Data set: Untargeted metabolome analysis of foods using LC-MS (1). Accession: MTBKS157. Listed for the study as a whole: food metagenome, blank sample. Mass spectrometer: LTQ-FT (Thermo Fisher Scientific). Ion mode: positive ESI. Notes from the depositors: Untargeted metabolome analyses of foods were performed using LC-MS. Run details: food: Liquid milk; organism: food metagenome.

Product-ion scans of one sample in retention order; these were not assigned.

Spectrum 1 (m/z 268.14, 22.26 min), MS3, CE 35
No.	mz	Int.
1	252.199	54
2	212.136	999

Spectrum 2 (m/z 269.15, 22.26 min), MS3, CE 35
No.	mz	Int.
1	253.402	216
2	213.084	999
3	212.068	639
4	183.948	55

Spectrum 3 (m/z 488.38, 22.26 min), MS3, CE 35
No.	mz	Int.
1	472.510	99
2	471.345	999
3	470.227	597
4	458.119	59
5	453.268	58
6	452.170	162
7	440.421	502
8	428.065	298
9	391.384	108
10	383.396	245
11	373.595	77
12	332.170	127
13	296.356	280
14	287.282	90
15	286.249	81
16	175.159	567

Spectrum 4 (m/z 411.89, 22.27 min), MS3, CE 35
No.	mz	Int.
1	388.772	242
2	322.317	166
3	309.011	202
4	251.265	999

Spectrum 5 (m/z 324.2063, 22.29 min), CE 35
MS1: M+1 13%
No.	mz	Int.
1	268.159	999
2	212.063	41

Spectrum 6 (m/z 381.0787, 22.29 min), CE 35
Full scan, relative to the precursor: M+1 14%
No.	mz	Int.
1	339.846	791
2	226.373	999

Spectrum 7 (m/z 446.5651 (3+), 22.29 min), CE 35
No.	mz	Int.
1	851.700	51
2	850.422	84
3	733.566	101
4	702.425	127
5	601.255	121
6	600.621	90
7	592.334	43
8	587.500	195
9	582.607	82
10	545.236	93
11	535.980	158
12	489.412	179
13	488.366	999
14	426.476	213
15	425.770	419
16	417.210	122
17	412.930	41
18	411.934	198
19	408.832	66
20	391.210	83
21	378.987	71
22	377.410	47
23	376.425	216
24	367.247	42
25	361.303	82
26	358.923	43
27	310.012	72
28	244.775	159

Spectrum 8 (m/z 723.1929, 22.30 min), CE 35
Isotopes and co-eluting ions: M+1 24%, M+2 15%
No.	mz	Int.
1	646.735	999

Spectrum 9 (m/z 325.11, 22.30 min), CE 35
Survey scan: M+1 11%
No.	mz	Int.
1	288.816	135
2	269.255	999
3	268.146	406
4	253.025	52

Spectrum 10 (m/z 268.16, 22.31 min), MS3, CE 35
No.	mz	Int.
1	212.127	999

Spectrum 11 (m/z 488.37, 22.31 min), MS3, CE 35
No.	mz	Int.
1	472.442	60
2	471.358	663
3	470.301	999
4	459.614	46
5	458.399	74
6	454.431	89
7	453.290	142
8	452.232	88
9	440.690	63
10	425.602	143
11	411.239	48
12	373.388	218
13	366.553	78
14	356.177	121
15	339.132	63
16	304.668	72
17	296.076	101
18	280.188	57
19	175.064	191

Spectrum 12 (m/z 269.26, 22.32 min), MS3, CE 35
No.	mz	Int.
1	253.262	82
2	213.136	999
3	212.112	180

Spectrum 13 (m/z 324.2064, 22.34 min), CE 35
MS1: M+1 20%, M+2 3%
No.	mz	Int.
1	268.156	999

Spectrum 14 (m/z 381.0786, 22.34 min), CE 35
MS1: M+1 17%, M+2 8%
No.	mz	Int.
1	373.663	562
2	363.249	297
3	362.291	999
4	283.124	492
5	192.977	184
6	108.952	241

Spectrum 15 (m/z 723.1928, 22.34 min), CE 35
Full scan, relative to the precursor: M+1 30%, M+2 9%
No.	mz	Int.
1	704.560	256
2	673.419	999
3	381.392	519
4	258.975	935
5	232.119	118

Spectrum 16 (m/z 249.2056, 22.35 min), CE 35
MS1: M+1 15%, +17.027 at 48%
No.	mz	Int.
1	231.093	61
2	202.894	75
3	174.899	59
4	172.916	999
5	101.032	71

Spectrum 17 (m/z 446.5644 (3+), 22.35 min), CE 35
No.	mz	Int.
1	851.723	77
2	850.594	68
3	733.669	77
4	702.413	46
5	636.451	44
6	601.331	132
7	588.524	64
8	587.441	100
9	564.894	53
10	544.443	86
11	536.304	40
12	535.697	103
13	489.270	141
14	488.408	999
15	472.597	48
16	431.004	101
17	427.132	76
18	425.823	495
19	418.121	137
20	412.041	303
21	391.542	91
22	376.466	417
23	367.239	49
24	361.663	86
25	361.027	46
26	353.387	108
27	309.863	200
28	294.222	67
29	251.143	84
30	244.852	146
31	146.041	79

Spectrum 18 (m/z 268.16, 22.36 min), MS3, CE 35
No.	mz	Int.
1	252.194	49
2	212.103	999

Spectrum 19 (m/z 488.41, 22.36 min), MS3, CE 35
No.	mz	Int.
1	471.700	999
2	471.037	677
3	458.416	529
4	452.709	300
5	440.128	322
6	436.132	224
7	434.290	134
8	428.428	220
9	402.280	434
10	374.345	500
11	331.379	148
12	314.451	300
13	298.059	124
14	287.285	392
15	244.054	185
16	216.846	268
17	174.971	356

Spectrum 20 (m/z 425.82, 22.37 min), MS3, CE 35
No.	mz	Int.
1	416.811	464
2	413.439	88
3	412.153	854
4	408.315	709
5	402.813	223
6	396.586	214
7	381.216	124
8	379.086	65
9	377.101	115
10	376.434	999
11	369.047	219
12	361.220	168
13	359.828	265
14	359.021	263
15	357.925	205
16	353.416	273
17	337.552	227
18	309.414	188
19	252.051	72
20	215.106	66

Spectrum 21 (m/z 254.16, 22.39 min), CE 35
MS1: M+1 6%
No.	mz	Int.
1	237.192	512
2	220.162	50
3	195.142	999
4	194.086	645

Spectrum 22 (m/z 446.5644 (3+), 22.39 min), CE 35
No.	mz	Int.
1	733.723	108
2	702.468	92
3	636.501	61
4	600.984	388
5	587.448	229
6	583.515	141
7	582.662	82
8	545.520	72
9	544.573	68
10	536.352	196
11	535.370	110
12	490.288	55
13	489.297	239
14	488.355	999
15	474.495	50
16	472.421	93
17	454.479	56
18	432.768	53
19	426.747	68
20	425.889	338
21	416.729	67
22	412.010	208
23	396.318	51
24	391.252	92
25	379.246	180
26	376.468	394
27	367.493	127
28	362.329	61
29	361.333	118
30	338.230	55
31	319.084	82
32	310.542	56
33	309.752	66
34	251.192	53
35	244.648	263
36	223.340	86

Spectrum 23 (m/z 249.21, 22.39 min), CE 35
No.	mz	Int.
1	230.988	138
2	174.965	71
3	172.890	999
4	132.984	46
5	116.969	83
6	114.904	207

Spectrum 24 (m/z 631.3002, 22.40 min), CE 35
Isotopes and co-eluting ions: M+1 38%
No.	mz	Int.
1	614.488	405
2	613.427	80
3	595.602	45
4	556.704	44
5	511.942	42
6	499.376	999
7	482.301	81
8	481.302	340
9	475.048	61
10	471.390	131
11	464.265	64
12	454.382	119
13	436.915	64
14	374.304	105
15	371.203	292
16	343.211	93
17	299.988	64
18	261.032	455
19	254.002	55
20	243.192	178
21	242.189	58
22	226.115	52

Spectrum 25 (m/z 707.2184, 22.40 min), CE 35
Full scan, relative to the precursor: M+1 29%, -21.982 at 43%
No.	mz	Int.
1	366.375	999
2	365.402	445
3	326.571	298

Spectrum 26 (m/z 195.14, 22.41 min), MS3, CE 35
No.	mz	Int.
1	167.125	999
2	124.964	135
3	97.985	115

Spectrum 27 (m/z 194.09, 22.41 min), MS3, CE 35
No.	mz	Int.
1	166.046	999
2	125.026	70
3	96.946	130
4	69.906	46

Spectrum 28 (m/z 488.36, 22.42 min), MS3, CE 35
No.	mz	Int.
1	471.571	635
2	470.220	497
3	452.408	291
4	436.468	163
5	428.365	407
6	418.185	229
7	374.415	699
8	356.944	306
9	332.023	275
10	314.403	999
11	205.936	693

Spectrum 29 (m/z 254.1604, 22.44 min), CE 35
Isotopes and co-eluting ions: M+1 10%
No.	mz	Int.
1	237.102	607
2	220.035	61
3	195.057	999
4	194.083	625

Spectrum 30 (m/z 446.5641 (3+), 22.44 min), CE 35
No.	mz	Int.
1	861.459	54
2	680.594	49
3	636.434	88
4	601.612	67
5	600.743	52
6	587.505	174
7	583.447	76
8	582.651	139
9	544.930	55
10	544.280	62
11	535.824	170
12	489.434	163
13	488.405	999
14	480.891	74
15	454.367	69
16	440.918	97
17	426.448	213
18	425.802	570
19	417.660	49
20	416.891	161
21	412.005	230
22	408.500	47
23	398.015	58
24	379.440	75
25	376.358	295
26	367.261	126
27	318.673	60
28	309.740	77
29	294.899	41
30	251.121	85
31	244.726	151

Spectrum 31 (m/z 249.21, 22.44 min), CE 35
No.	mz	Int.
1	231.255	61
2	217.270	68
3	203.008	45
4	193.219	58
5	186.166	42
6	175.037	86
7	173.024	999
8	116.970	84
9	114.872	367

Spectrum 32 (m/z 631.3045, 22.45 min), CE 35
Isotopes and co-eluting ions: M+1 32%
No.	mz	Int.
1	614.685	116
2	532.640	79
3	503.068	99
4	499.532	999
5	481.881	264
6	480.710	55
7	468.360	140
8	374.175	60
9	371.021	140
10	299.970	200
11	261.168	481
12	245.880	64
13	242.134	109
14	209.015	77

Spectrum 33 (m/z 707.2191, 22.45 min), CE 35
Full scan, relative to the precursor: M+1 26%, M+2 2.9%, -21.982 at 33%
No.	mz	Int.
1	684.695	258
2	624.132	256
3	571.038	176
4	366.236	332
5	365.040	999

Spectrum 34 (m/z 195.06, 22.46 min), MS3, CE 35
No.	mz	Int.
1	167.050	999
2	125.043	130
3	97.971	64
4	69.702	48

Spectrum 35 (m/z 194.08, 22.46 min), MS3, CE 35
No.	mz	Int.
1	176.111	122
2	166.131	999

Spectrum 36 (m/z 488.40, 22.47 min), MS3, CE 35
No.	mz	Int.
1	472.283	232
2	471.436	999
3	470.374	555
4	458.570	223
5	453.516	382
6	452.132	81
7	440.361	534
8	428.465	961
9	374.781	54
10	341.334	301
11	338.181	179
12	331.143	246
13	330.090	264
14	314.476	447
15	296.748	123
16	270.459	105
17	175.129	176
18	157.061	200

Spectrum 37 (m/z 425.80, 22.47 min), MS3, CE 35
No.	mz	Int.
1	418.721	40
2	416.962	901
3	411.949	172
4	409.041	318
5	408.379	379
6	399.368	59
7	388.970	69
8	382.320	215
9	379.920	264
10	376.626	377
11	368.244	203
12	367.350	999
13	362.443	269
14	361.232	410
15	358.977	98
16	340.183	376
17	336.713	439
18	222.971	77

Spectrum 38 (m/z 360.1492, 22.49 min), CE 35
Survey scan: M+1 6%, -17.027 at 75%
No.	mz	Int.
1	342.908	999
2	341.899	100
3	324.973	319
4	301.271	54

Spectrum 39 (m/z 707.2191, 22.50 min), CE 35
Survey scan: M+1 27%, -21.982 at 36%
No.	mz	Int.
1	365.262	999

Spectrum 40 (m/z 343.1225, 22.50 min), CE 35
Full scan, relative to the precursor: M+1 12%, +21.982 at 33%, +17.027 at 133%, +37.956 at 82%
No.	mz	Int.
1	324.787	999
2	269.303	83
